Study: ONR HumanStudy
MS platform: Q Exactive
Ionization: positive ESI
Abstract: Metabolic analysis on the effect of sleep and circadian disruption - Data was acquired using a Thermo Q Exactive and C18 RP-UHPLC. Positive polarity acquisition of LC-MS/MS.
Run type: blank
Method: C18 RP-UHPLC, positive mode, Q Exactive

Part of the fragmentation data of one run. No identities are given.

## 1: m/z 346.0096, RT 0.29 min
strong (>30%): 112.0994 302.0179
medium (5-30%): 70.0653 217.0303 64.9782 172.0314 174.0105 132.9834 186.0474 346.0124

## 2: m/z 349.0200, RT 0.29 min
strong (>30%): 349.0171 233.0424 305.0262 261.0380
medium (5-30%): 235.0380 199.0491 207.9783 259.0265 307.0279 159.0080

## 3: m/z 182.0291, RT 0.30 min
strong (>30%): 159.0129 113.9636 131.9742
medium (5-30%): 159.9690 130.9819 141.9586 116.9661 144.9974 160.0132 72.9372

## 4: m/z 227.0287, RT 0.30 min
strong (>30%): 99.9868 117.9974 58.9608 205.0120
medium (5-30%): 100.9485 136.0098 141.0153 190.9994 214.0150 84.9602

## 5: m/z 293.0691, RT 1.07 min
strong (>30%): 293.0696 160.0604 132.0671
medium (5-30%): 232.9310
weak (<5%): 114.0560 252.9202 270.9288 88.0399 84.9605 124.8349

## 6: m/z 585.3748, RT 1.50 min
strong (>30%): 184.1698 284.1858 84.0814
medium (5-30%): 123.1181 202.1102 185.1744 536.8951 247.3075 537.5494 432.2795

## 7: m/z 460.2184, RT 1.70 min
strong (>30%): 202.1075 460.2175 260.1120 123.1183
medium (5-30%): 145.0510 203.1130 203.0582 442.9044 282.7059 243.2339

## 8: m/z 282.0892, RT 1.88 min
strong (>30%): 206.0389 124.0870 158.0066 282.0892 108.0443
medium (5-30%): 207.0426 125.0907 92.0493 205.0468 159.0106

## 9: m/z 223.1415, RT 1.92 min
strong (>30%): 223.1416
medium (5-30%): 176.9809 199.9967 155.9747 200.9726 177.9563 159.9689 113.9650 141.9587 156.9847

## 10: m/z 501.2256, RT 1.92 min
strong (>30%): 223.1416 301.0721
medium (5-30%): 224.1449 302.0799
weak (<5%): 301.0409

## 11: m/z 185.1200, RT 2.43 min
strong (>30%): 84.9597 163.9400
medium (5-30%): 102.9701 55.9348 123.9453 162.0073 181.9507 143.9967 128.9507 146.9613

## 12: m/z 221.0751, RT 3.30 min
strong (>30%): 221.0740 199.9966 176.9807
medium (5-30%): 90.9765 174.9857 194.9939
weak (<5%): 177.0501 198.0028 84.9603 119.0507

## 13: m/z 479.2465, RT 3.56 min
strong (>30%): 437.1975
medium (5-30%): 198.0933 479.2500 438.2056 418.1631 133.0662 96.0510
weak (<5%): 63.9103

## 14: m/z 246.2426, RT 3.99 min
strong (>30%): 124.0870 246.2421 176.9719
medium (5-30%): 230.1425 224.9621 206.9513 194.9855 128.9520 228.1247 204.9691

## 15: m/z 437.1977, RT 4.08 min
strong (>30%): 437.1969
medium (5-30%): 395.1544 396.1570 259.3133 147.0910 90.8873

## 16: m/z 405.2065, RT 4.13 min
strong (>30%): 405.2070
medium (5-30%): 184.0761 390.1910 379.1605
weak (<5%): 86.0970 365.8315 259.8694 50.9177

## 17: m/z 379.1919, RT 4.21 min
strong (>30%): 379.1913
medium (5-30%): 185.1072 195.0947 264.2724 168.0822
weak (<5%): 93.0577 186.1123 92.0503 315.8908 151.8166

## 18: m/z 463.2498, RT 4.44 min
strong (>30%): 463.2488
medium (5-30%): 433.2018 224.1339 406.1858 279.1539 265.1365
weak (<5%): 448.2340 289.1367 434.2088 209.1102

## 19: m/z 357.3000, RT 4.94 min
strong (>30%): 149.0597 184.0733
medium (5-30%): 264.2677 86.0972 105.0345 262.2554
weak (<5%): 236.2396 57.0705 339.2350 125.0004

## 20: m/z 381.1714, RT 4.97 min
strong (>30%): 353.1752 289.1186 354.1808 184.0758 288.1123
medium (5-30%): 264.2700 236.2402 183.0932 260.1193 169.0903

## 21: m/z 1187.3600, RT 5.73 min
strong (>30%): 184.0733 146.9816 86.0964
medium (5-30%): 185.0773
weak (<5%): 125.0012 184.0504

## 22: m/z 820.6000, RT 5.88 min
strong (>30%): 184.0734
medium (5-30%): 86.0964 146.9818 185.0766
weak (<5%): 124.9999 60.0812

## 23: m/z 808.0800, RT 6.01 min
strong (>30%): 184.0733 146.9817
medium (5-30%): 86.0964 185.0768 124.9998
weak (<5%): 625.5154 60.0811 95.0854 81.0699 67.0545

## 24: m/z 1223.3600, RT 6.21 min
strong (>30%): 146.9817 86.0963 184.0763
weak (<5%): 95.0862 67.0548 87.1005 57.0706 692.5347 954.0615 775.6057

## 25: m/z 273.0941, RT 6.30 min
strong (>30%): 273.0935
weak (<5%): 150.1041

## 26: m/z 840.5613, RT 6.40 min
strong (>30%): 184.0733 146.9817 86.0964
medium (5-30%): 185.0779
weak (<5%): 95.0864 81.0702 354.2706 57.0707 556.6652 353.0530

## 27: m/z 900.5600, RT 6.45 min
strong (>30%): 146.9818 86.0964
medium (5-30%): 649.5278 184.0755 650.5228
weak (<5%): 81.0702 97.1018 773.5184 57.0706 774.5244

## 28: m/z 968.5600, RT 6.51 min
strong (>30%): 146.9819 86.0964
medium (5-30%): 649.5256 935.1911 614.3030 369.0624 77.1073 51.0393 55.9518

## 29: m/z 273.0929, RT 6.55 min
strong (>30%): 273.0937
weak (<5%): 150.1040 253.1566 68.0697 60.0278 71.0955

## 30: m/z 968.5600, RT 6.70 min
strong (>30%): 146.9817 86.0964
medium (5-30%): 649.5264 902.5535
weak (<5%): 256.8443 69.0701 60.0846

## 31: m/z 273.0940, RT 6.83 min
strong (>30%): 273.0936
weak (<5%): 244.7761 145.0536 150.1037 269.9690 55.9035

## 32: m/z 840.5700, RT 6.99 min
strong (>30%): 184.0733 146.9817 86.0963
medium (5-30%): 185.0789
weak (<5%): 69.0706 81.0703 83.0857 67.0549 71.0864 95.0859

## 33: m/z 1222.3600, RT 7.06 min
strong (>30%): 146.9818 86.0963
medium (5-30%): 184.0754
weak (<5%): 95.0863 71.0737 649.5295 929.9797 472.7991 904.7870 67.0549

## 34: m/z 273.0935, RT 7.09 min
strong (>30%): 273.0937
weak (<5%): 150.1038 202.2267 143.0869 104.0098 59.8978

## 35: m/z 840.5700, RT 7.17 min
strong (>30%): 184.0733 146.9819 86.0963
medium (5-30%): 185.0785
weak (<5%): 67.0548 95.0859 81.0705 69.0706 57.0705 125.0004

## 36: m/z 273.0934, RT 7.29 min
strong (>30%): 273.0937
weak (<5%): 150.1034 95.0357 77.9476 142.0755

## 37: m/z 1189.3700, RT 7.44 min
strong (>30%): 184.0734 146.9818 86.0964
weak (<5%): 95.0858 185.0797 57.0706 198.0905 597.4988 109.1023 1022.1790

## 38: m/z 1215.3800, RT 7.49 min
strong (>30%): 146.9819 184.0735 86.0964
medium (5-30%): 621.4955 925.2689
weak (<5%): 836.2073 100.0701 71.0861

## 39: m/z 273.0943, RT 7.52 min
strong (>30%): 273.0938
weak (<5%): 104.9040 164.9056 150.1048 95.1133

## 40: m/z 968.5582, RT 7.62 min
strong (>30%): 146.9818 86.0964
medium (5-30%): 649.5269
weak (<5%): 526.9302 196.8340 55.9382 57.0707

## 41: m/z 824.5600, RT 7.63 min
strong (>30%): 184.0732
medium (5-30%): 86.0965 146.9816 162.9579 185.0791 125.0007
